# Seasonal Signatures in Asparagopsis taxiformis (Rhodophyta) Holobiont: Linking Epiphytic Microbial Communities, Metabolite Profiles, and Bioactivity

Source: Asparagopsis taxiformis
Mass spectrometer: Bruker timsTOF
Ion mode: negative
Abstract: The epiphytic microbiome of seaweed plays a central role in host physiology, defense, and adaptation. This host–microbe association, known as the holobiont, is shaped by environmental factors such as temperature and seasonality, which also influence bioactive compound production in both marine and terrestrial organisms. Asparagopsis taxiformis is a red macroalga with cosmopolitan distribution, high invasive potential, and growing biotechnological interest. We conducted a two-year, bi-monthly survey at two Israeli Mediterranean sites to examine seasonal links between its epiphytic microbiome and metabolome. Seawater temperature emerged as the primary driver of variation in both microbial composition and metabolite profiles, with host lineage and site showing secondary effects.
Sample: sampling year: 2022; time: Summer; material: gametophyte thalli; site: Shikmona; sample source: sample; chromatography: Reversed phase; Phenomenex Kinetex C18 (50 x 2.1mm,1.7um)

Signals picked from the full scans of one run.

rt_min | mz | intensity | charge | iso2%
0.17 | 306.898 | 1.2e3 | - | -
0.31 | 143.916 | 2.2e3 | - | -
0.45 | 138.922 | 3.5e3 | - | -
0.48 | 136.925 | 4.5e3 | - | -
0.48 | 117.019 | 4.3e3 | - | -
0.48 | 111.009 | 4.1e3 | - | -
0.48 | 270.911 | 3.9e3 | - | -
0.48 | 169.015 | 3.5e3 | - | -
0.48 | 189.005 | 3.0e3 | - | -
0.51 | 248.815 | 4.7e3 | - | -
0.51 | 234.907 | 4.6e3 | - | -
0.51 | 124.988 | 4.5e3 | - | -
0.51 | 113.024 | 4.2e3 | - | -
0.51 | 270.826 | 4.2e3 | - | -
0.51 | 140.983 | 4.0e3 | - | -
0.54 | 354.846 | 4.7e3 | - | -
0.54 | 185.010 | 4.4e3 | - | -
0.60 | 394.657 | 4.8e3 | - | -
0.60 | 469.580 | 3.3e3 | - | -
0.60 | 198.840 | 3.0e3 | - | -
0.63 | 160.977 | 2.5e3 | - | -
0.63 | 234.976 | 2.4e3 | - | -
0.66 | 220.996 | 4.0e3 | - | -
0.66 | 388.663 | 3.8e3 | - | -
0.66 | 515.568 | 2.4e3 | - | -
0.66 | 311.745 | 1.2e3 | - | -
0.69 | 517.566 | 2.3e3 | - | -
0.72 | 169.901 | 3.2e3 | - | -
0.72 | 442.643 | 3.1e3 | - | -
0.72 | 202.836 | 2.7e3 | - | -
0.72 | 435.653 | 2.2e3 | - | -
0.74 | 171.899 | 4.0e3 | - | -
0.74 | 444.643 | 2.3e3 | - | -
0.74 | 111.045 | 2.2e3 | - | -
0.74 | 307.843 | 1.5e3 | - | -
0.74 | 170.944 | 1.4e3 | - | -
0.77 | 321.859 | 2.2e3 | - | -
0.77 | 574.586 | 1.5e3 | - | -
0.79 | 563.554 | 4.4e3 | - | -
0.79 | 219.885 | 2.9e3 | - | -
0.81 | 439.647 | 2.3e3 | - | -
0.81 | 323.856 | 2.2e3 | - | -
0.81 | 168.947 | 1.9e3 | - | -
0.81 | 230.848 | 1.8e3 | - | -
0.84 | 310.942 | 2.9e3 | - | -
0.86 | 216.891 | 4.8e3 | - | -
1.09 | 164.940 | 1.2e3 | - | -
1.13 | 294.763 | 1.7e3 | - | -
1.13 | 232.930 | 1.2e3 | - | -
1.15 | 286.821 | 2.1e3 | - | -
1.15 | 298.901 | 1.8e3 | - | -
1.16 | 284.823 | 4.3e3 | - | -
1.16 | 282.825 | 2.2e3 | - | -
1.16 | 240.833 | 1.9e3 | - | -
1.16 | 292.765 | 1.8e3 | - | -
1.20 | 330.812 | 2.5e3 | - | -
1.20 | 332.810 | 2.3e3 | - | -
1.21 | 256.891 | 3.0e3 | - | -
1.25 | 219.907 | 1.7e3 | - | -
1.25 | 382.818 | 1.4e3 | - | -
1.25 | 172.884 | 1.4e3 | - | -
1.32 | 234.976 | 1.2e3 | - | -
1.35 | 252.893 | 1.4e3 | - | -
1.49 | 200.838 | 1.4e3 | - | -
1.51 | 322.863 | 2.2e3 | - | -
1.56 | 254.750 | 1.7e3 | - | -
1.56 | 116.951 | 1.6e3 | - | -
1.56 | 356.718 | 1.6e3 | - | -
1.57 | 326.726 | 3.3e3 | - | -
1.57 | 148.946 | 3.1e3 | - | -
1.57 | 162.841 | 2.1e3 | - | -
1.57 | 234.976 | 1.3e3 | - | -
1.59 | 160.843 | 4.1e3 | - | -
1.59 | 328.724 | 3.7e3 | - | -
1.59 | 158.845 | 2.2e3 | - | -
1.59 | 330.721 | 2.0e3 | - | -
1.61 | 198.954 | 1.4e3 | - | -
1.63 | 248.756 | 2.0e3 | - | -
1.68 | 312.824 | 1.3e3 | - | -
1.69 | 388.835 | 1.6e3 | - | -
1.78 | 156.943 | 2.2e3 | - | -
1.87 | 264.926 | 1.3e3 | - | -
1.87 | 428.827 | 1.3e3 | - | -
1.88 | 146.025 | 1.6e3 | - | -
1.99 | 358.843 | 1.4e3 | - | -
2.04 | 234.976 | 1.4e3 | - | -
2.04 | 446.673 | 1.2e3 | - | -
2.05 | 116.951 | 1.6e3 | - | -
2.07 | 198.954 | 1.5e3 | - | -
2.11 | 264.926 | 1.5e3 | - | -
2.12 | 192.896 | 1.6e3 | - | -
2.17 | 354.846 | 1.8e3 | - | -
2.26 | 388.835 | 1.4e3 | - | -
2.35 | 194.906 | 1.3e3 | - | -
2.50 | 198.954 | 1.2e3 | - | -
2.52 | 264.926 | 1.6e3 | - | -
2.59 | 132.982 | 1.2e3 | - | -
2.67 | 228.813 | 1.4e3 | - | -
2.72 | 117.929 | 1.2e3 | - | -
2.74 | 306.898 | 1.2e3 | - | -
